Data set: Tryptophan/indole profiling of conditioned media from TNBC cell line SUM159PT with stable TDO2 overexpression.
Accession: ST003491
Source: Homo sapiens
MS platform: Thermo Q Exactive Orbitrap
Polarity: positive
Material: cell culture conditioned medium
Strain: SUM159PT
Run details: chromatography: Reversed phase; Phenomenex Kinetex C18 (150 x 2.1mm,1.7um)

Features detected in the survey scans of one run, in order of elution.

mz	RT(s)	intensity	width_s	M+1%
389.202	67	6.8e4	2	-
205.086	68	1.5e4	5	-
201.073	68	6.0e4	2	-
159.077	68	2.4e4	2	-
245.629	69	4.2e4	2	-
381.985	69	3.9e4	18	-
79.042	69	3.3e4	44	-
110.023	69	1.8e4	9	-
255.157	69	1.6e4	5	-
193.122	69	1.2e4	3	-
110.522	69	2.0e5	3	-
371.019	69	1.9e5	21	16
334.160	69	1.7e5	2	-
115.964	69	1.0e5	36	-
347.012	69	7.7e4	20	-
283.128	69	6.4e4	2	-
114.558	69	4.1e4	11	-
110.518	69	3.4e4	11	-
155.990	69	3.0e4	38	-
302.019	69	3.0e4	23	-
90.008	69	1.9e4	10	-
125.107	69	1.8e4	17	-
96.961	69	1.6e4	9	-
137.133	69	1.6e4	7	-
136.022	69	1.6e4	3	-
112.520	69	1.5e4	14	-
89.008	69	1.4e4	4	-
245.149	69	1.6e5	2	-
210.615	69	3.5e4	2	-
370.023	69	1.9e4	19	-
197.103	69	1.8e4	10	-
238.129	69	1.7e4	15	-
294.144	70	1.5e5	2	-
385.219	70	7.8e4	2	-
218.102	70	4.4e4	2	-
113.034	70	4.2e4	2	-
196.600	70	3.5e4	2	-
269.210	70	1.4e4	3	-
252.109	70	1.7e5	2	-
200.091	70	8.7e4	3	-
172.097	70	3.2e4	4	-
394.164	70	2.3e4	2	-
369.024	70	2.0e4	19	-
122.071	70	2.0e4	38	-
240.084	70	1.9e4	2	-
137.082	70	1.6e4	4	-
135.101	70	1.3e4	9	-
104.008	70	1.2e4	3	-
125.082	71	1.3e4	13	-
143.034	71	1.2e4	5	-
298.113	72	2.0e5	3	11
152.057	72	1.7e5	2	-
293.112	72	1.5e5	2	-
307.678	72	1.3e5	2	21
100.112	72	8.4e4	2	-
151.061	72	5.4e4	2	-
187.097	72	3.1e4	2	-
362.155	72	2.7e4	2	-
283.103	72	2.6e4	2	-
128.082	72	1.3e4	7	-
294.000	72	1.3e4	4	-
276.144	73	4.7e4	2	-
317.085	73	3.2e4	2	-
90.529	73	1.4e4	2	-
118.090	73	1.1e4	6	-
170.096	73	6.2e5	2	-
160.076	73	2.8e5	2	-
139.050	73	1.1e5	2	-
267.133	73	5.0e4	2	-
124.041	73	2.9e4	7	-
227.164	73	1.4e4	5	-
97.968	73	1.3e4	4	-
223.169	73	1.3e4	3	-
193.122	73	1.2e4	5	-
199.107	74	3.6e4	2	-
166.981	74	1.1e4	6	-
247.128	74	2.1e5	2	-
99.014	74	1.5e5	32	-
110.522	74	1.4e5	3	-
115.039	74	2.7e4	34	-
184.961	74	1.4e4	5	-
242.982	74	1.4e4	3	-
107.040	74	1.3e4	4	-
154.996	74	1.3e4	4	-
104.523	74	1.1e4	3	-
354.115	75	4.6e5	2	14
154.558	75	1.2e5	2	-
139.050	75	1.1e5	4	-
177.561	75	4.6e4	2	-
190.107	75	2.6e4	2	-
102.037	75	1.8e4	6	-
90.529	75	1.8e4	3	-
170.977	75	1.5e4	3	-
113.968	75	1.1e4	6	-
187.133	75	1.1e4	3	-
377.713	75	2.4e4	2	-
137.046	76	2.2e5	3	-
281.113	76	1.3e5	2	-
283.103	76	3.7e4	2	-
305.085	76	2.4e4	2	-
338.186	76	2.1e4	2	-
391.182	76	1.9e4	2	-
110.017	76	1.2e4	3	-
352.653	76	3.1e4	2	-
367.149	77	8.9e4	2	-
109.515	77	1.7e4	7	-
250.146	77	1.2e4	7	-
122.096	77	1.1e4	4	-
101.035	77	1.1e4	8	-
343.306	77	9.4e4	3	23
99.092	77	1.6e4	5	-
215.979	77	1.5e4	5	-
106.992	77	1.4e4	12	-
150.996	77	1.3e4	4	-
223.169	77	1.2e4	2	-
195.968	77	1.1e4	4	-
268.103	78	1.7e4	33	-
110.024	78	1.4e4	10	-
149.060	78	9.2e3	3	-
110.522	79	1.5e5	2	-
215.048	79	3.1e4	2	-
102.037	79	1.6e4	5	-
191.992	79	1.4e4	3	-
159.102	79	1.3e4	8	-
131.011	79	1.0e4	5	-
354.129	79	3.5e4	2	-
88.023	79	2.9e5	38	-
204.966	79	1.6e4	16	-
139.050	80	1.1e5	4	-
224.011	80	4.6e4	38	-
159.065	80	3.6e4	2	-
130.533	80	2.0e4	3	-
91.050	80	2.0e4	36	-
156.102	80	1.8e4	17	-
189.959	80	1.6e4	6	-
252.174	80	1.5e4	12	-
137.060	80	1.2e4	8	-
164.001	80	1.2e4	4	-
167.013	80	6.3e5	36	-
120.024	80	4.6e5	39	-
131.974	80	3.1e5	41	-
151.035	80	2.4e5	43	-
148.018	80	2.2e5	42	-
272.160	80	2.0e5	5	12
110.522	80	1.8e5	3	-
97.514	80	1.4e5	40	-
83.536	80	1.0e5	42	-
111.968	80	7.7e4	42	-
100.024	80	6.5e4	45	-
112.062	80	4.2e4	44	-
198.001	80	3.3e4	37	-
97.040	80	2.9e4	43	-
129.979	80	2.6e4	41	-
199.180	80	2.2e4	37	-
230.982	80	2.2e4	18	-
176.030	80	1.8e4	10	-
111.080	80	1.7e4	32	-
324.216	80	1.7e4	18	-
140.951	80	1.6e4	18	-
146.961	80	1.5e4	12	-
113.959	80	1.1e4	5	-
159.969	81	2.1e5	47	-
91.027	81	1.6e5	37	-
167.977	81	1.2e5	41	-
102.037	81	1.7e4	3	-
137.132	81	1.6e4	5	-
125.002	81	1.2e4	6	-
154.997	81	1.1e4	4	-
263.069	81	2.7e4	2	-
449.847	81	2.7e4	2	-
123.117	81	1.9e4	36	-
91.524	81	1.7e4	8	-
172.097	81	1.6e4	3	-
440.213	81	1.3e4	6	-
219.134	82	1.1e5	2	-
328.138	82	8.2e4	3	-
87.004	82	4.5e4	34	-
114.967	82	3.4e4	36	-
124.041	82	3.2e4	9	-
127.050	82	2.6e4	5	-
500.245	82	2.2e4	2	-
193.989	82	1.9e4	20	-
185.984	82	1.4e4	7	-
211.107	82	2.6e5	2	9
105.520	82	1.2e4	7	-
121.078	83	9.6e4	2	-
190.086	83	8.6e4	2	-
210.050	83	5.8e4	2	-
157.083	83	5.5e4	2	-
159.006	83	3.8e4	17	-
68.993	83	3.5e4	19	-
82.022	83	3.3e4	7	-
219.047	83	2.9e4	10	-
210.089	83	2.6e4	1	-
228.232	83	2.3e4	31	-
127.112	83	1.8e4	30	-
149.060	83	5.6e5	2	9
131.049	83	5.2e5	2	9
118.065	83	3.7e5	2	9
70.013	83	2.4e5	4	-
